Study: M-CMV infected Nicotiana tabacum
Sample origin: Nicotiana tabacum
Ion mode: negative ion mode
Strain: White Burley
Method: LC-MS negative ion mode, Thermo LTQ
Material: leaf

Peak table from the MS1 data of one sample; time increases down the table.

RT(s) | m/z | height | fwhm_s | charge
211 | 663.3 | 8.4e2 | 11 | 1
212 | 684.4 | 1.9e3 | 2 | -
212 | 505.4 | 1.4e3 | 2 | -
212 | 253.2 | 1.3e3 | 29 | -
212 | 506.5 | 1.2e3 | 3 | -
212 | 266.4 | 7.3e2 | 8 | -
212 | 259.0 | 7.1e2 | 8 | -
212 | 144.1 | 4.2e3 | 45 | -
212 | 456.6 | 1.4e3 | 4 | -
212 | 669.3 | 9.6e2 | 6 | -
212 | 670.2 | 8.0e2 | 9 | -
212 | 386.3 | 7.0e2 | 4 | -
213 | 132.1 | 4.0e3 | 18 | -
213 | 111.1 | 2.9e3 | 15 | -
213 | 154.1 | 2.8e3 | 2 | -
213 | 442.3 | 2.5e3 | 2 | 1
213 | 383.0 | 1.3e3 | 2 | -
213 | 330.3 | 1.2e3 | 2 | -
213 | 321.2 | 1.2e3 | 2 | -
213 | 328.5 | 1.2e3 | 5 | -
213 | 405.0 | 1.1e3 | 2 | -
213 | 378.3 | 9.1e2 | 6 | -
213 | 267.2 | 8.5e2 | 4 | -
213 | 362.1 | 8.4e2 | 2 | -
213 | 210.1 | 8.2e2 | 5 | -
213 | 372.4 | 7.8e2 | 9 | -
213 | 590.7 | 7.4e2 | 3 | -
213 | 427.2 | 7.3e2 | 9 | -
213 | 337.1 | 6.9e2 | 7 | -
213 | 819.4 | 1.1e3 | 3 | -
213 | 334.8 | 8.5e2 | 6 | -
213 | 585.3 | 8.3e2 | 4 | -
213 | 597.7 | 7.2e2 | 7 | -
213 | 598.7 | 7.1e2 | 5 | -
213 | 840.3 | 7.0e2 | 4 | -
213 | 604.4 | 6.9e2 | 3 | -
214 | 314.3 | 1.9e3 | 4 | -
214 | 258.8 | 1.1e3 | 26 | -
214 | 263.1 | 9.6e2 | 4 | -
214 | 509.5 | 9.1e2 | 8 | -
214 | 369.0 | 9.2e2 | 9 | -
214 | 715.4 | 7.6e2 | 9 | -
215 | 435.3 | 2.3e3 | 2 | 1
215 | 347.1 | 7.1e2 | 6 | -
215 | 476.8 | 6.7e2 | 5 | -
215 | 341.3 | 2.6e3 | 3 | 1
215 | 623.4 | 2.5e3 | 2 | 1
215 | 519.1 | 2.3e3 | 2 | -
215 | 750.4 | 2.2e3 | 3 | -
215 | 731.0 | 2.2e3 | 2 | 1
215 | 518.3 | 1.1e3 | 2 | -
215 | 272.8 | 1.1e3 | 13 | -
215 | 280.4 | 7.3e2 | 6 | -
216 | 507.4 | 2.0e3 | 2 | 1
216 | 490.6 | 1.8e3 | 3 | -
216 | 286.2 | 1.2e3 | 3 | -
216 | 852.4 | 1.1e3 | 4 | -
216 | 541.3 | 9.5e2 | 2 | -
216 | 464.3 | 9.4e2 | 6 | -
216 | 510.4 | 8.1e2 | 8 | -
216 | 622.6 | 7.1e2 | 3 | -
216 | 535.3 | 2.0e3 | 4 | 1
216 | 471.3 | 9.3e2 | 3 | 1
216 | 216.3 | 7.1e2 | 6 | -
216 | 293.1 | 7.1e2 | 13 | -
217 | 299.2 | 5.5e3 | 2 | 1
217 | 983.3 | 3.6e3 | 3 | 1
217 | 373.2 | 1.2e3 | 6 | -
217 | 608.6 | 1.1e3 | 1 | 1
217 | 601.3 | 9.5e2 | 3 | -
217 | 469.4 | 8.5e2 | 3 | -
217 | 564.4 | 6.7e2 | 4 | -
217 | 835.4 | 3.8e3 | 2 | 1
217 | 938.4 | 1.3e3 | 3 | 1
217 | 841.1 | 1.1e3 | 2 | -
217 | 579.2 | 9.9e2 | 5 | -
217 | 421.2 | 8.8e2 | 6 | -
217 | 236.1 | 7.8e2 | 6 | -
217 | 602.3 | 7.0e2 | 5 | -
218 | 250.6 | 2.6e3 | 10 | -
218 | 364.4 | 9.6e2 | 2 | -
218 | 565.5 | 1.6e3 | 3 | 1
218 | 287.1 | 8.4e2 | 22 | -
218 | 428.8 | 7.8e2 | 2 | -
218 | 533.3 | 7.3e2 | 4 | -
218 | 520.6 | 6.9e2 | 2 | -
218 | 480.3 | 6.9e2 | 7 | -
219 | 413.2 | 5.0e3 | 2 | 1
219 | 371.2 | 2.0e3 | 3 | -
219 | 393.2 | 1.4e3 | 2 | -
219 | 331.3 | 1.3e3 | 3 | -
219 | 456.4 | 1.3e3 | 4 | -
219 | 616.4 | 8.4e2 | 3 | -
219 | 312.2 | 7.2e2 | 2 | -
219 | 323.1 | 4.9e3 | 2 | 1
219 | 215.2 | 2.9e3 | 2 | -
219 | 456.9 | 2.2e3 | 3 | -
219 | 601.1 | 2.0e3 | 3 | -
219 | 359.0 | 1.7e3 | 2 | -
219 | 357.1 | 1.7e3 | 2 | -
